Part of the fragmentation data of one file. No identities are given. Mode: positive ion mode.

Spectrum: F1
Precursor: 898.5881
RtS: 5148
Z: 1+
peaks:
  91.0354: 2
  147.0760: 2
  147.1040: 3
  184.0715: 25
  304.0294: 2
  349.2472: 4
  350.0378: 3
  491.1949: 3
  550.2522: 3
  555.1766: 3
  575.4935: 5
  582.7304: 4
  587.4925: 2
  595.2651: 3
  597.2430: 2
  597.4461: 1
  645.3757: 2
  736.5199: 2
  761.8476: 3
  834.4666: 3
  844.5419: 2
  845.6384: 3
  852.4783: 24
  853.3625: 2
  853.4807: 5
  880.5668: 3
  881.3304: 1
  898.5823: 100

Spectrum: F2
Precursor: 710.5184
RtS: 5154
peaks:
  67.0542: 9
  100.1083: 50
  175.1299: 26
  198.0239: 20
  203.0871: 21
  238.0792: 12
  255.2065: 10
  266.2585: 15
  287.1902: 23
  317.2043: 27
  336.2653: 8
  338.9539: 7
  385.2758: 24
  410.7518: 19
  470.7968: 33
  516.4350: 19
  543.3904: 9
  547.7963: 9
  615.3849: 22
  616.0570: 35
  617.0712: 22
  634.8737: 28
  636.3694: 16
  651.4355: 21
  657.5443: 9
  664.4154: 8
  678.4809: 38
  710.5123: 100

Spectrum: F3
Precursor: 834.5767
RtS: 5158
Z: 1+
peaks:
  86.0961: 13
  125.0492: 5
  133.0632: 5
  184.0728: 100
  185.0751: 17
  236.2309: 6
  239.2352: 5
  264.2633: 13
  394.2945: 5
  417.1071: 5
  492.4743: 43
  493.4731: 7
  510.4827: 5
  546.2637: 6
  598.4762: 6
  629.8381: 14
  651.4599: 21
  651.4874: 18
  654.4441: 6
  693.4225: 7
  739.3312: 7
  775.4537: 51
  776.4495: 6
  780.5406: 5
  802.5391: 8
  816.5749: 40
  817.5909: 8
  818.0237: 6

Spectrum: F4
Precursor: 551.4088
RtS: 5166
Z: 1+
peaks:
  43.0540: 4
  46.0663: 3
  81.0707: 4
  95.0855: 5
  97.1019: 3
  109.1006: 4
  135.1131: 4
  139.1118: 5
  145.0999: 10
  149.1316: 3
  175.1485: 4
  187.0371: 4
  219.2102: 6
  223.1702: 4
  253.2159: 4
  265.2166: 5
  279.2324: 5
  415.3503: 5
  453.3322: 28
  454.3401: 100
  455.3450: 13
  473.4294: 4
  487.4529: 4
  497.4315: 17
  515.4417: 19
  533.4530: 34
  534.4563: 4
  551.4071: 16

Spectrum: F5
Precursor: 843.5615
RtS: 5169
peaks:
  86.0964: 5
  104.1038: 3
  125.0010: 4
  146.9810: 3
  184.0724: 70
  185.0764: 6
  186.0756: 3
  191.1262: 3
  210.0959: 4
  215.1366: 3
  219.1700: 4
  227.0695: 4
  263.1118: 4
  478.3236: 3
  660.4644: 9
  661.4780: 20
  663.4288: 3
  670.4335: 5
  675.3454: 6
  721.5198: 4
  784.4538: 6
  784.5414: 4
  785.4709: 100
  786.4721: 2
  807.5709: 5
  825.5820: 11
  826.5799: 9
  838.5379: 4

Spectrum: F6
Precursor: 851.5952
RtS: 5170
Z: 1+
peaks:
  104.1036: 9
  124.9977: 5
  127.0038: 5
  184.0724: 100
  185.0766: 15
  478.3296: 6
  550.2590: 5
  596.2410: 4
  618.4048: 4
  625.2866: 5
  661.5381: 5
  667.5116: 7
  761.4767: 8
  763.4831: 6
  781.5563: 4
  782.5428: 6
  793.1680: 5
  802.5285: 4
  817.8904: 5
  820.5366: 21
  821.5268: 8
  822.5558: 11
  833.5123: 5
  833.5814: 67
  834.5928: 7
  837.4990: 4
  842.5361: 7
  851.5837: 23

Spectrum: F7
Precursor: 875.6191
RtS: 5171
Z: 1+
peaks:
  184.0717: 85
  185.0792: 8
  327.9654: 6
  504.4726: 9
  518.3168: 8
  596.2322: 11
  632.3846: 13
  637.4715: 23
  639.4894: 11
  692.5465: 13
  721.5179: 15
  747.0995: 15
  792.4084: 14
  792.5352: 8
  816.5528: 7
  817.4338: 9
  818.5244: 8
  822.5689: 8
  832.5144: 17
  844.5465: 7
  847.5829: 8
  852.4741: 7
  857.2148: 10
  857.5881: 57
  858.5795: 9
  860.5371: 7
  870.5668: 10
  875.6197: 100

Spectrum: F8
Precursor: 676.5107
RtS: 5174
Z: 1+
peaks:
  86.0980: 2
  100.1121: 7
  104.1062: 3
  184.0728: 100
  185.0755: 6

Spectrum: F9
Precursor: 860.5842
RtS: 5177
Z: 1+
peaks:
  156.0382: 3
  184.0716: 8
  262.2531: 20
  280.2592: 3
  500.4859: 17
  518.4911: 100
  519.4959: 9
  536.5056: 6
  613.3685: 2
  639.8610: 2
  677.4697: 4
  680.5400: 6
  709.8727: 2
  801.4544: 7
  814.4667: 2
  814.4910: 2
  820.5342: 3
  842.5967: 50
  843.6016: 6
  846.5542: 2

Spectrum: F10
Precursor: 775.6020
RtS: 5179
peaks:
  71.0734: 2
  86.0980: 4
  184.0723: 100
  185.0752: 8
  757.5522: 8
  758.5685: 15

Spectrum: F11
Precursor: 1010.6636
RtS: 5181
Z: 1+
peaks:
  95.0474: 6
  115.0841: 12
  238.2507: 4
  250.2434: 16
  325.1076: 4
  488.4817: 9
  506.4882: 100
  507.4838: 14
  507.8538: 5
  524.5070: 35
  555.3716: 6
  580.4716: 8
  658.4163: 4
  668.5361: 16
  699.5444: 7
  749.5045: 8
  786.3129: 5
  787.4830: 4
  820.5396: 4
  830.5919: 20
  934.5287: 9
  943.4749: 5
  965.3240: 4
  978.5925: 5
  985.4233: 6
  992.6504: 76
  993.6492: 9
  1010.6783: 11

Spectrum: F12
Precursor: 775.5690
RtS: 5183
peaks:
  104.1061: 2
  184.0724: 100
  185.0768: 3
  185.1347: 2
  757.5529: 8
  758.5571: 4
  775.5639: 28

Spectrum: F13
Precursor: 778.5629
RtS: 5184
peaks:
  59.0726: 7
  69.0685: 5
  86.0957: 10
  91.0386: 4
  91.0551: 5
  164.0069: 12
  184.0720: 100
  185.0761: 7
  222.0869: 11
  341.1114: 4
  372.0995: 4
  398.1360: 4
  450.2669: 3
  466.2906: 7
  575.1996: 5
  599.5068: 4
  619.4673: 16
  637.4948: 4
  650.4461: 4
  710.5247: 16
  717.4383: 9
  718.4427: 4
  719.4670: 6
  760.4861: 43
  760.5559: 8
  761.4840: 12
  769.0065: 8
  778.5701: 51

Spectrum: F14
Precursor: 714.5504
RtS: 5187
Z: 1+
peaks:
  85.0270: 26
  144.1219: 22
  146.0536: 16
  184.0730: 80
  204.0838: 46
  245.2295: 11
  250.2498: 13
  262.2534: 80
  268.2596: 11
  272.2530: 11
  280.2617: 13
  286.2774: 16
  309.1801: 13
  315.2238: 22
  351.1566: 15
  351.2450: 20
  434.2444: 23
  453.7558: 13
  469.3688: 19
  472.3775: 32
  516.4736: 83
  534.4863: 97
  549.4205: 28
  589.2546: 11
  619.5250: 15
  696.5430: 100
  709.5315: 11
  714.5480: 33

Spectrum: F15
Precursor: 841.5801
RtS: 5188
peaks:
  86.0962: 2
  184.0725: 100
  185.0763: 5
  247.0956: 2
  702.4684: 4
  742.5052: 6
  783.4583: 2
  806.5672: 4
  823.5660: 4
  824.5808: 8
  841.5757: 32

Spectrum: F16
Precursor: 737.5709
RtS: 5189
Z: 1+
peaks:
  75.0992: 10
  95.0844: 5
  97.1007: 8
  117.0638: 4
  124.9986: 6
  147.0588: 3
  184.0719: 100
  185.0746: 6
  186.0985: 10
  201.1603: 5
  239.0761: 4
  267.2075: 10
  313.1217: 5
  313.2713: 9
  341.2433: 4
  433.3965: 6
  499.3208: 2
  552.2617: 3
  566.3790: 9
  569.4042: 5
  592.4587: 5
  597.4819: 12
  651.4130: 4
  671.3845: 6
  675.3749: 8
  716.6361: 4
  721.4004: 7
  737.5726: 21

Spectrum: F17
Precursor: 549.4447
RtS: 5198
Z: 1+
peaks:
  57.0684: 17
  81.0687: 22
  97.1013: 24
  99.0802: 18
  121.1017: 44
  123.1154: 17
  125.0952: 16
  133.1004: 45
  137.0938: 19
  145.0992: 30
  149.1307: 16
  157.0917: 23
  159.1142: 23
  161.1332: 28
  198.1370: 17
  245.2263: 20
  251.1972: 42
  253.1498: 18
  273.1628: 22
  279.2271: 26
  293.2403: 42
  313.2543: 22
  357.2541: 23
  433.7726: 27
  435.3424: 18
  469.3447: 23
  517.2922: 16
  549.4429: 100

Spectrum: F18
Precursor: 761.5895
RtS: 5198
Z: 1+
peaks:
  111.0801: 3
  184.0723: 100
  185.0745: 14
  186.0783: 2
  603.4774: 3
  610.8911: 2
  641.5234: 3
  701.4501: 5
  742.5735: 3
  743.5784: 72
  744.4927: 12
  744.5792: 7

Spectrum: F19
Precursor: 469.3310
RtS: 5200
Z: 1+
peaks:
  81.0690: 6
  95.0842: 3
  103.0525: 2
  105.0701: 2
  123.1146: 2
  125.0958: 9
  137.0937: 5
  140.9627: 2
  163.0133: 6
  167.0687: 1
  171.0051: 3
  177.1233: 1
  203.0322: 6
  211.1458: 4
  218.1986: 3
  256.0630: 2
  257.1439: 1
  269.1779: 3
  275.1786: 2
  281.1887: 2
  282.9842: 4
  283.2038: 2
  299.2551: 2
  328.2138: 2
  329.1689: 19
  407.2730: 2
  416.3593: 2
  469.3276: 100

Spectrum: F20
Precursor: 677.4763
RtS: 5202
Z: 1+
peaks:
  86.0958: 5
  100.1118: 4
  101.1154: 2
  157.0810: 2
  184.0725: 100
  185.0747: 30
  186.0763: 15
  365.2436: 2
  659.5400: 2
  677.4746: 75

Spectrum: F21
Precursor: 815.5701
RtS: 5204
peaks:
  166.0602: 3
  184.0727: 100
  185.0766: 14
  543.3227: 3
  673.9158: 3
  747.5338: 5
  770.4717: 2
  781.5531: 7
  797.5774: 21
  798.5434: 2
  815.5632: 16

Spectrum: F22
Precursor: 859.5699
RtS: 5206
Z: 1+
peaks:
  57.0715: 21
  86.0942: 26
  127.1493: 20
  184.0717: 44
  241.0854: 16
  589.1450: 8
  675.4736: 5
  676.5031: 28
  677.5104: 17
  682.4135: 13
  685.6099: 10
  711.3585: 14
  738.4160: 6
  797.4433: 9
  800.4910: 24
  801.4423: 7
  801.4932: 13
  803.4570: 5
  828.5358: 8
  841.3473: 10
  841.4395: 7
  841.5866: 7
  841.6475: 8
  842.4549: 5
  842.5840: 7
  845.0622: 6
  853.4434: 18
  859.5703: 100

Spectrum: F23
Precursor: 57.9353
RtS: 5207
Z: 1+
peaks:
  42.0332: 8
  43.0430: 36
  43.0711: 1
  57.9347: 100

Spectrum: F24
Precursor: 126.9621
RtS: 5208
peaks:
  50.9545: 40
  57.9361: 100
  58.0766: 5
  67.9356: 50
  100.9919: 34

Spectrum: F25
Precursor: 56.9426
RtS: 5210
peaks:
  41.0253: 100

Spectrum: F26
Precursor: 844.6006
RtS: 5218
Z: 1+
peaks:
  86.0954: 6
  104.1063: 3
  184.0719: 88
  185.0776: 8
  186.0764: 6
  225.1048: 2
  603.8292: 2
  625.5197: 2
  661.4857: 4
  704.4811: 8
  785.4719: 21
  786.4788: 4
  824.5735: 2
  826.5844: 8
  844.5909: 100

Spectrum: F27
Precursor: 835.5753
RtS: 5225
peaks:
  86.0961: 12
  87.0988: 2
  122.1029: 2
  146.9801: 1
  184.0721: 36
  185.0764: 6
  257.2622: 1
  264.2678: 2
  305.9811: 1
  328.2795: 1
  442.2353: 2
  493.4726: 3
  599.7255: 1
  625.3391: 2
  651.4937: 3
  652.4973: 13
  652.5632: 2
  653.5024: 1
  704.4413: 1
  744.3922: 2
  775.4880: 1
  776.4890: 31
  777.4981: 10
  813.5795: 1
  817.5884: 12
  818.5912: 15
  819.0126: 1
  835.5645: 100

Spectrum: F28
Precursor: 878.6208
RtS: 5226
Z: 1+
peaks:
  86.0977: 11
  145.0986: 4
  184.0722: 19
  322.0076: 6
  506.5003: 6
  518.4034: 4
  518.4907: 28
  519.4888: 7
  523.3037: 4
  533.3849: 6
  536.5026: 100
  537.5163: 11
  576.4952: 6
  601.5344: 10
  604.3524: 10
  620.4872: 7
  642.3898: 5
  665.5004: 7
  733.4655: 8
  744.5401: 8
  748.4500: 5
  801.4564: 5
  805.5457: 5
  819.4693: 8
  819.5179: 17
  859.8340: 6
  860.3920: 5
  860.6097: 50

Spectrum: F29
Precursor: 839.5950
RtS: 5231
peaks:
  86.0966: 22
  183.8432: 4
  184.0729: 100
  185.0748: 21
  185.1685: 4
  304.0264: 5
  345.0611: 5
  388.1856: 12
  528.3393: 13
  587.3578: 17
  600.3586: 4
  613.3795: 4
  639.4909: 8
  656.4915: 7
  657.4979: 11
  671.4512: 5
  693.4057: 10
  752.4803: 43
  763.4864: 10
  771.5268: 5
  780.4887: 24
  781.4949: 25
  821.5892: 73
  822.4810: 4
  822.5570: 5
  822.5913: 10
  823.5599: 10
  831.5298: 7

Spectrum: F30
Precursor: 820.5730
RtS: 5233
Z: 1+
peaks:
  86.0970: 5
  98.9826: 3
  184.0720: 100
  185.0752: 25
  186.0777: 9
  324.9984: 6
  326.0036: 3
  637.4739: 11
  638.4791: 2
  732.5104: 2
  761.4668: 18
  762.4770: 3
  784.5728: 4
  786.5901: 17
  802.5798: 26
  803.5777: 3

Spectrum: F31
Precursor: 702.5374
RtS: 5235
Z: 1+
peaks:
  184.0724: 100
  185.0754: 16

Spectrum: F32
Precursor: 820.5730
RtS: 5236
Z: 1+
peaks:
  86.0958: 11
  104.1055: 4
  145.0997: 4
  184.0720: 100
  185.0744: 20
  186.0798: 8
  192.0038: 7
  324.9984: 5
  399.2264: 4
  441.2248: 3
  500.3101: 14
  501.3155: 5
  506.3590: 6
  514.6645: 4
  601.5155: 7
  602.5260: 3
  637.4755: 5
  638.4847: 4
  647.3403: 4
  671.9067: 3
  681.4361: 4
  755.4804: 4
  761.4612: 21
  784.5797: 16
  785.5345: 3
  785.5866: 8
  786.5928: 5
  802.5767: 11

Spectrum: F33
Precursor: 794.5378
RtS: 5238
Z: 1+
peaks:
  86.0975: 4
  184.0721: 53
  341.2110: 7
  371.6648: 15
  500.3039: 3
  500.7733: 2
  501.3151: 2
  507.3637: 2
  518.3141: 2
  532.3095: 4
  554.2330: 4
  555.2429: 6
  602.5392: 2
  611.4583: 3
  653.4271: 2
  680.4256: 2
  695.0184: 3
  702.7869: 3
  723.5206: 14
  724.5353: 3
  726.5564: 2
  729.5084: 3
  735.4537: 28
  748.4952: 4
  749.4335: 4
  755.4577: 2
  785.0414: 9
  794.5314: 100

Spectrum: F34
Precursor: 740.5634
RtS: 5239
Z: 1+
peaks:
  104.1091: 67
  184.0701: 100
  185.2355: 29
  206.0508: 26
  362.6566: 88
  363.6541: 23
  422.0544: 61
  440.9380: 21
  452.2405: 21
  480.7719: 32
  481.2646: 40
  521.2703: 15
  558.4341: 25
  574.3996: 20
  599.5003: 27
  600.3986: 13
  646.4366: 15
  652.3556: 53
  664.4590: 39
  665.4849: 37
  680.4344: 29
  681.4366: 72
  681.4623: 35
  681.9158: 13
  682.4659: 90
  683.1501: 14
  707.2748: 32
  723.5508: 84

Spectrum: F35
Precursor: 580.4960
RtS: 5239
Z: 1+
peaks:
  81.0684: 11
  104.1077: 100
  105.1107: 11
  108.0882: 2
  115.0712: 21
  122.1019: 3
  151.1179: 5
  184.0731: 2
  199.0240: 4
  264.2322: 25
  281.2449: 12
  313.2523: 9
  401.2877: 5
  402.3521: 3
  403.3655: 4
  406.3386: 5
  416.3601: 3
  416.7107: 6
  431.3447: 10
  434.3629: 11
  508.4503: 22
  526.4739: 6
  544.4807: 15
  562.4919: 11

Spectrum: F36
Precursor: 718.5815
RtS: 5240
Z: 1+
peaks:
  184.0724: 72
  256.2606: 100
  256.3146: 4
  421.0590: 6
  520.5006: 29
  538.5212: 29
  539.5292: 4
  556.5253: 99
  557.4587: 56
  557.5356: 48

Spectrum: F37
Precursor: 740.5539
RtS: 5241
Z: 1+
peaks:
  86.0984: 48
  133.0960: 33
  184.0752: 100
  184.1250: 3
  187.1431: 11
  363.1758: 8
  480.7518: 15
  520.2491: 13
  543.4162: 7
  557.4409: 10
  593.3738: 10
  676.2424: 7
  681.4427: 24
  682.4431: 12
  723.5186: 25
  724.5439: 5
  726.5295: 11

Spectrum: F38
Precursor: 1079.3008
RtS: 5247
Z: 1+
peaks:
  45.0348: 8
  184.0720: 93
  198.0887: 2
  360.9756: 4
  361.9836: 4
  656.4496: 2
  699.4116: 3
  701.5570: 57
  702.4645: 2
  702.5598: 18
  703.5657: 6
  723.5174: 2
  728.5775: 3
  729.5330: 3
  735.5410: 3
  820.5461: 2
  820.9995: 9
  862.9080: 2
  879.4578: 5
  935.5182: 3
  937.5370: 8
  1079.2935: 100

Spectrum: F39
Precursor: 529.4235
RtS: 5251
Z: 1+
peaks:
  166.0637: 17
  207.1007: 20
  217.1236: 11
  232.1054: 11
  263.0729: 5
  269.2329: 3
  389.3037: 3
  396.0936: 8
  407.7902: 4
  414.7804: 3
  431.3516: 41
  431.4113: 2
  432.1604: 6
  432.3539: 100
  432.7321: 3
  484.4313: 2
  489.1208: 17
  511.4194: 18
  511.4431: 15
  529.4166: 12

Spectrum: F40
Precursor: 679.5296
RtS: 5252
peaks:
  87.0989: 2
  184.0724: 100
  185.0755: 33
  186.0774: 13

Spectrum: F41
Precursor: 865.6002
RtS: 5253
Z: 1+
peaks:
  60.0443: 7
  184.0717: 36
  264.2674: 8
  265.2679: 11
  266.2720: 7
  327.1010: 9
  492.4991: 9
  503.5035: 9
  504.5095: 10
  505.4958: 6
  507.5136: 5
  520.5073: 29
  521.5095: 63
  522.5143: 51
  523.5125: 63
  524.5190: 7
  539.5253: 5
  592.3297: 5
  685.5684: 11
  777.4789: 4
  804.5557: 5
  805.5532: 27
  806.4979: 12
  806.5679: 4
  834.6408: 4
  845.6113: 5
  847.6233: 100
  848.6234: 5

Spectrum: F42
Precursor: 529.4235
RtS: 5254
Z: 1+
peaks:
  243.1745: 13
  254.2359: 5
  431.3543: 100
  432.3528: 89
  432.3976: 16
  451.7896: 25

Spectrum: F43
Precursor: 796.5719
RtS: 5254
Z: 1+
peaks:
  184.0722: 100
  185.0755: 8
  276.9913: 2
  283.0378: 5
  438.1192: 4
  516.2673: 2
  530.2114: 3
  556.2386: 2
  559.2300: 5
  559.2598: 3
  560.2585: 7
  561.3140: 2
  613.4432: 2
  614.4671: 5
  646.4115: 3
  677.5556: 6
  723.5168: 6
  724.5420: 5
  744.5807: 2
  778.5143: 3
  778.5746: 41
  779.5827: 5

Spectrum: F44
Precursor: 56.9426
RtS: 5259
peaks:
  55.9350: 90
  56.0495: 100
  56.0794: 1
  56.9413: 15
  56.9659: 12
  57.1681: 5

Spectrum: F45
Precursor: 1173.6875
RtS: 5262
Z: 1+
peaks:
  287.1606: 4
  642.7729: 2
  664.4763: 3
  711.5242: 5
  712.5428: 3
  723.5349: 4
  726.5374: 2
  764.9194: 2
  777.8138: 1
  779.5506: 1
  800.5068: 1
  808.5443: 2
  808.5752: 1
  808.6248: 1
  832.5921: 2
  849.6370: 2
  850.5939: 4
  863.3458: 1
  882.5913: 11
  883.0754: 1
  883.5891: 2
  884.7885: 1
  917.5571: 2
  1107.7644: 2
  1129.7067: 2
  1157.2002: 3
  1166.7300: 1
  1173.6832: 100

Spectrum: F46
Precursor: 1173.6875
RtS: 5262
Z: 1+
peaks:
  317.2093: 5
  584.1494: 2
  594.5252: 1
  711.5236: 3
  726.4911: 3
  743.5652: 2
  810.5471: 4
  816.5329: 4
  822.5285: 1
  834.7268: 2
  842.5163: 1
  848.5831: 1
  849.5790: 2
  850.4379: 1
  850.5702: 2
  882.5828: 15
  883.5625: 3
  883.6437: 2
  969.1747: 4
  1123.2211: 1
  1124.5577: 1
  1125.0825: 2
  1158.3153: 7
  1169.1976: 7
  1173.6815: 100

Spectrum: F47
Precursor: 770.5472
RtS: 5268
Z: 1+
peaks:
  87.1000: 63
  104.1057: 100
  184.0699: 45
  369.3345: 34
  494.0708: 26
  506.4905: 46
  518.2675: 41
  526.3218: 56
  528.4751: 24
  546.2087: 28
  574.2562: 58
  576.2444: 15
  587.5068: 12
  598.2104: 12
  598.2640: 26
  626.3734: 14
  629.5098: 26
  652.4634: 23
  653.4659: 14
  678.9207: 14
  711.4510: 27
  711.5296: 17
  711.9971: 14
  712.5295: 28
  712.5559: 38
  726.3303: 11
  738.5383: 25
  762.0218: 16

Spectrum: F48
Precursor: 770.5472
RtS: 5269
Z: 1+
peaks:
  184.0734: 73
  361.2766: 25
  463.2471: 27
  465.2907: 20
  506.4870: 36
  526.3315: 57
  558.4753: 21
  574.2476: 72
  576.2548: 14
  577.2482: 16
  586.5076: 18
  587.5101: 50
  587.6872: 17
  611.5281: 25
  613.4599: 22
  621.4522: 20
  628.5301: 21
  634.3989: 25
  653.4614: 24
  691.5885: 26
  711.4536: 100
  711.5233: 64
  712.4606: 44
  712.5334: 20
  723.4393: 22
  733.4552: 34
  741.5393: 23
  761.5088: 14

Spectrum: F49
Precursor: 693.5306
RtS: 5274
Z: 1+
peaks:
  111.1172: 5
  183.1013: 2
  184.0736: 100
  185.0751: 13
  186.0768: 4
  248.2325: 4
  308.2355: 2
  366.9263: 3
  367.3836: 3
  625.4041: 3
  693.5259: 30

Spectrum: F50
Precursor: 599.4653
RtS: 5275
peaks:
  119.0846: 16
  135.0788: 13
  169.1065: 16
  173.1307: 14
  191.1346: 8
  195.0987: 7
  195.1144: 10
  197.1157: 5
  209.1115: 5
  217.1620: 16
  221.1268: 12
  253.2169: 14
  265.1917: 13
  280.2110: 16
  282.0397: 7
  301.2074: 17
  313.2692: 15
  319.2166: 14
  321.2405: 21
  322.2365: 6
  335.2531: 12
  343.2317: 6
  395.3121: 8
  429.3120: 5
  471.3289: 7
  482.2257: 7
  549.4055: 5
  599.4623: 100

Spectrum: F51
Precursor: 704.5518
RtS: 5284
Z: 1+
peaks:
  184.0724: 100
  185.0754: 12

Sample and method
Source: Homo sapiens
Mass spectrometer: 6545 Q-TOF LC/MS
Study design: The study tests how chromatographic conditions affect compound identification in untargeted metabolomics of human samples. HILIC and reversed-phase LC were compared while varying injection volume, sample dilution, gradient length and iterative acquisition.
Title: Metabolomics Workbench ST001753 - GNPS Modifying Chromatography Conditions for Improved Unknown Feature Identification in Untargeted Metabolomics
